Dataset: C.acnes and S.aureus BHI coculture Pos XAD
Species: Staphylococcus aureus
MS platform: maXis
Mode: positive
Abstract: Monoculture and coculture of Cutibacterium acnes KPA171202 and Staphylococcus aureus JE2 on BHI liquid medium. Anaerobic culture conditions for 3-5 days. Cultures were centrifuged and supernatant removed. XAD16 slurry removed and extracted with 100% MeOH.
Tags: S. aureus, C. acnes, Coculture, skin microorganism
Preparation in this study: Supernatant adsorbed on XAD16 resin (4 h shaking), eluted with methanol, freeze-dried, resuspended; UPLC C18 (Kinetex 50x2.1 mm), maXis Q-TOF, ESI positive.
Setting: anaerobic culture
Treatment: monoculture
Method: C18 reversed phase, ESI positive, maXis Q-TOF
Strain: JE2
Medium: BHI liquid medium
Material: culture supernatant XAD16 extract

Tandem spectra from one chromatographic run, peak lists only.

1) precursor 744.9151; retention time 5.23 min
# m/e	rel. int. (%)
169.1331	34
229.1539	100
338.1338	31
409.2068	36
437.2016	68
438.2048	17
550.2859	24
624.8768	16
625.3787	15
686.3975	13

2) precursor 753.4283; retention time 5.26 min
# m/e	rel. int. (%)
169.1327	32
229.1540	100
230.1570	12
338.1333	27
360.1919	20
409.2071	32
437.2019	64
438.2042	14
550.2867	25
624.8772	12

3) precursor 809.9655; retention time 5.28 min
# m/e	rel. int. (%)
263.1386	15
360.1906	100
361.1941	23
459.2588	4

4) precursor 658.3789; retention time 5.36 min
# m/e	rel. int. (%)
211.1432	9
229.1542	15
245.1127	100
246.1159	11
332.1437	24
342.1807	19
455.2639	16
472.2922	10
583.3224	31
584.3288	12

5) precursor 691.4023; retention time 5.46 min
# m/e	rel. int. (%)
215.1382	100
272.1596	58
280.1645	18
344.1798	33
385.2426	23
393.2491	34
421.2445	34
478.2645	62
479.2655	17
583.3248	25

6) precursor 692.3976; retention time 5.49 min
# m/e	rel. int. (%)
155.0816	19
209.0910	18
215.1387	100
244.1294	20
272.1596	38
280.1656	24
344.1797	13
393.2480	26
421.2448	15
478.2666	24

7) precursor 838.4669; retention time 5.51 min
# m/e	rel. int. (%)
169.1331	43
215.1383	100
272.1593	50
338.1331	32
385.2434	40
409.2079	48
437.2019	99
550.2861	48
581.3629	30
607.3083	36

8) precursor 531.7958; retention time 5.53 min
# m/e	rel. int. (%)
169.1331	25
183.1133	17
197.1285	16
215.1381	100
229.1538	23
272.1605	30
275.1740	8
308.1953	8
356.1617	9
409.2449	12

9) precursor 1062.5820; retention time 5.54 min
# m/e	rel. int. (%)
215.1382	20
409.2422	30
519.2931	19
537.3027	34
638.3497	97
639.3533	39
848.4523	39
849.4570	18
852.4825	100
853.4863	41

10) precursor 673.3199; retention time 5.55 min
# m/e	rel. int. (%)
130.0500	4
147.0765	20
227.1041	7
229.1544	5
244.1286	100
245.1317	16
267.1328	29

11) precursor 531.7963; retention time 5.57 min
# m/e	rel. int. (%)
169.1323	9
183.1125	19
211.1437	7
215.1383	100
216.1417	11
229.1532	28
275.1721	7
308.1953	10
409.2435	13
426.2697	6

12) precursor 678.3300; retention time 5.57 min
# m/e	rel. int. (%)
167.0812	8
199.0713	21
212.1025	19
229.1541	100
230.1566	12
244.1288	11
270.1089	9
440.2491	27
534.2195	26
647.3008	15

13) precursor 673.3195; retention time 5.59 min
# m/e	rel. int. (%)
147.0757	15
227.1021	7
244.1286	100
245.1308	12
267.1335	25

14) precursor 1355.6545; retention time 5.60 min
# m/e	rel. int. (%)
212.1036	5
229.1532	11
440.2497	100
441.2534	19
534.2154	8
647.3001	10
803.3148	5
916.4097	13
1086.5511	5
1355.6549	4

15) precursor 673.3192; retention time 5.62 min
# m/e	rel. int. (%)
147.0756	18
227.1025	7
244.1285	100
245.1309	11
267.1332	28

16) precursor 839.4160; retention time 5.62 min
# m/e	rel. int. (%)
229.1548	17
245.1153	23
256.1282	12
284.1237	100
369.2124	26
397.2079	55
398.2094	12
496.2761	30
643.3289	57
644.3342	17

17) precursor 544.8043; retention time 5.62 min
# m/e	rel. int. (%)
147.0754	17
169.1322	28
197.1275	16
229.1548	15
244.1300	100
245.1195	16
296.1978	17
338.1358	16
409.2078	14
437.1986	18

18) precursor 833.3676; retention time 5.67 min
# m/e	rel. int. (%)
136.0752	11
185.0907	9
225.1239	8
260.1232	100
261.1265	11
340.1485	38
383.1897	13
411.1866	46
412.1877	8
574.2510	7

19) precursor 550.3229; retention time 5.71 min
# m/e	rel. int. (%)
144.1021	7
181.0965	9
183.1495	16
209.0897	6
217.1355	6
226.1179	8
229.1538	100
230.1569	14
245.1164	8
342.2384	5

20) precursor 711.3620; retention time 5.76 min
# m/e	rel. int. (%)
226.1170	10
229.1539	10
278.1491	9
323.1716	19
331.1597	21
428.2137	100
429.2163	23
599.3191	10
673.3369	16
698.3859	18

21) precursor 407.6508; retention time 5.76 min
# m/e	rel. int. (%)
120.0788	15
136.0704	16
197.1288	100
204.1373	30
213.1628	17
225.1230	25
231.1144	14
342.1327	15
364.1323	33
406.1256	19

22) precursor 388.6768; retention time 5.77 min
# m/e	rel. int. (%)
136.0754	69
159.0768	7
185.0918	10
197.1277	95
198.1303	9
203.1019	100
204.1043	8
225.1233	44
340.1489	49
341.1527	7

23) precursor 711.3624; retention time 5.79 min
# m/e	rel. int. (%)
226.1180	9
229.1541	22
323.1705	17
331.1599	24
419.2262	9
428.2130	100
429.2167	21
599.3185	13
673.3407	19
698.3874	17

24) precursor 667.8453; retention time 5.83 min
# m/e	rel. int. (%)
229.1532	12
244.1279	57
245.1276	12
278.1470	10
341.1812	100
342.1836	22
599.3210	9
617.3277	9
622.0294	47
623.0302	9

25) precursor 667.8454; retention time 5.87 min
# m/e	rel. int. (%)
229.1525	11
244.1278	65
245.1294	11
341.1807	100
342.1838	14
526.2699	13
599.3203	10
622.0283	88
623.0322	17
665.3280	11

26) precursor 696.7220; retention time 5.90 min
# m/e	rel. int. (%)
201.1239	16
217.1172	28
229.1521	21
245.1131	100
246.1164	17
267.1340	20
342.1774	11
455.2646	19
481.2690	12
583.3188	26

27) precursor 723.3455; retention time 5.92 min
# m/e	rel. int. (%)
212.1022	24
229.1537	100
280.2035	13
289.1024	15
360.1375	17
379.1960	17
439.2909	35
440.2493	40
440.2926	14
534.2191	17

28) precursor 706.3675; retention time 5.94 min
# m/e	rel. int. (%)
230.1130	100
231.1165	16
312.1555	12
337.2220	20
365.2159	25
383.2288	25
411.2233	35
574.2858	10
594.3227	16
609.3404	15

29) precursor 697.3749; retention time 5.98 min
# m/e	rel. int. (%)
217.1179	96
229.1558	21
244.1279	41
245.1132	20
267.1317	100
268.1357	20
318.1654	14
352.2212	15
380.2130	15
481.2671	13

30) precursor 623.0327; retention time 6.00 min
# m/e	rel. int. (%)
393.9686	19
413.9730	15
415.9721	11
455.9848	18
475.9930	22
477.9887	38
540.0069	95
541.0113	12
558.0146	30
623.0323	100
